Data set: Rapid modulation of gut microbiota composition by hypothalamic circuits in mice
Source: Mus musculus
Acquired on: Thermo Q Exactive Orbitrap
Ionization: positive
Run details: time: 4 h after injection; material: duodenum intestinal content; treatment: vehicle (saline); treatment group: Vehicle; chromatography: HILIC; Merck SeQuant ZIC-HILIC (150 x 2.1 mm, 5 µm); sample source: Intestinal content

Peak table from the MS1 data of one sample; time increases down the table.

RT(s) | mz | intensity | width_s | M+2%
354 | 114.1276 | 7.1e4 | 16 | -
354 | 534.3610 | 5.4e4 | 32 | -
354 | 519.2970 | 4.6e4 | 26 | -
354 | 533.6532 | 3.3e4 | 32 | -
354 | 208.1192 | 3.1e4 | 55 | -
354 | 71.0604 | 3.0e4 | 62 | -
357 | 480.2772 | 1.1e6 | 42 | -
357 | 498.2880 | 9.3e5 | 45 | 3
357 | 358.2584 | 3.3e5 | 16 | -
357 | 286.2009 | 1.5e5 | 23 | -
357 | 155.1178 | 1.2e5 | 26 | -
357 | 124.0869 | 1.0e5 | 13 | -
357 | 454.3163 | 8.0e4 | 23 | -
357 | 143.1179 | 7.3e4 | 16 | -
360 | 128.1069 | 1.2e6 | 13 | -
360 | 593.3330 | 5.5e5 | 13 | -
360 | 158.1539 | 4.5e5 | 10 | -
360 | 200.1644 | 3.3e5 | 23 | -
360 | 83.0803 | 2.8e5 | 42 | -
360 | 88.1120 | 2.3e5 | 16 | -
360 | 274.2009 | 1.5e5 | 16 | -
360 | 654.3818 | 1.4e5 | 13 | -
360 | 167.1177 | 1.0e5 | 16 | -
360 | 97.0760 | 1.0e5 | 13 | -
360 | 125.1073 | 5.0e4 | 16 | -
360 | 126.0206 | 3.6e4 | 69 | -
360 | 782.5679 | 3.4e4 | 26 | -
363 | 83.0399 | 2.5e5 | 19 | -
363 | 149.1073 | 1.5e5 | 13 | -
363 | 575.3715 | 5.5e4 | 16 | -
363 | 373.2075 | 4.8e4 | 16 | -
363 | 310.3099 | 3.8e4 | 32 | -
367 | 282.2787 | 4.6e5 | 13 | -
367 | 391.1970 | 6.4e4 | 23 | -
370 | 496.2723 | 6.9e5 | 10 | -
370 | 298.2738 | 2.4e5 | 13 | -
370 | 83.0406 | 2.3e5 | 26 | -
370 | 205.0818 | 1.2e5 | 13 | -
373 | 137.0457 | 7.3e5 | 26 | -
373 | 529.2941 | 6.5e5 | 10 | -
373 | 60.0447 | 6.0e5 | 23 | -
373 | 144.1382 | 2.5e5 | 16 | -
373 | 486.2554 | 2.5e5 | 10 | -
373 | 286.2735 | 2.2e5 | 10 | -
373 | 547.3042 | 1.1e5 | 10 | -
373 | 215.1752 | 8.0e4 | 16 | -
373 | 329.1815 | 7.0e4 | 20 | -
373 | 112.1120 | 6.4e4 | 16 | -
373 | 555.3135 | 5.8e4 | 16 | -
377 | 275.1750 | 7.7e5 | 13 | -
377 | 82.0481 | 5.6e5 | 72 | -
377 | 83.0410 | 2.1e5 | 13 | -
377 | 574.3131 | 1.4e5 | 13 | -
377 | 246.1597 | 1.1e5 | 13 | -
377 | 81.0478 | 7.5e4 | 20 | -
377 | 192.1018 | 4.0e4 | 26 | -
380 | 130.1590 | 1.5e6 | 13 | -
380 | 165.1022 | 1.2e6 | 13 | -
380 | 217.1545 | 9.4e5 | 13 | -
380 | 122.0963 | 6.3e5 | 16 | -
380 | 164.0738 | 5.9e5 | 13 | -
380 | 248.1312 | 5.5e5 | 13 | -
380 | 83.0571 | 5.5e5 | 16 | -
380 | 74.0600 | 5.1e5 | 13 | -
380 | 142.0862 | 4.2e5 | 16 | -
380 | 141.1021 | 3.9e5 | 16 | -
380 | 302.3049 | 3.0e5 | 23 | -
380 | 167.1542 | 2.7e5 | 20 | -
380 | 213.1232 | 2.3e5 | 20 | -
380 | 201.1233 | 1.7e5 | 20 | -
380 | 350.2068 | 1.2e5 | 16 | -
380 | 254.1448 | 1.0e5 | 13 | -
380 | 103.9551 | 6.5e4 | 23 | -
380 | 170.0810 | 4.2e4 | 16 | -
380 | 521.5121 | 4.1e4 | 88 | -
380 | 242.1497 | 3.6e4 | 85 | -
380 | 168.1018 | 3.0e4 | 16 | -
383 | 428.3003 | 8.5e5 | 13 | -
383 | 172.1331 | 6.8e5 | 16 | -
383 | 166.0722 | 6.4e5 | 13 | -
383 | 300.1988 | 3.6e5 | 13 | -
383 | 83.0395 | 3.1e5 | 13 | -
383 | 237.1919 | 3.0e5 | 13 | -
383 | 128.1069 | 2.9e5 | 16 | -
383 | 67.0418 | 2.4e5 | 26 | -
383 | 356.2427 | 1.2e5 | 10 | -
383 | 450.2847 | 8.6e4 | 16 | -
383 | 185.1647 | 6.3e4 | 13 | -
383 | 135.0916 | 5.2e4 | 20 | -
383 | 99.0916 | 4.6e4 | 13 | -
383 | 189.1232 | 4.5e4 | 43 | -
383 | 108.0808 | 4.3e4 | 20 | -
383 | 131.0817 | 4.0e4 | 20 | -
386 | 402.2846 | 8.7e5 | 10 | -
386 | 218.1133 | 6.0e5 | 13 | -
386 | 104.0705 | 5.6e5 | 56 | -
386 | 774.5421 | 4.5e5 | 13 | -
386 | 398.2898 | 3.2e5 | 13 | -
386 | 804.5891 | 1.9e5 | 13 | -
386 | 201.0869 | 1.8e5 | 13 | -
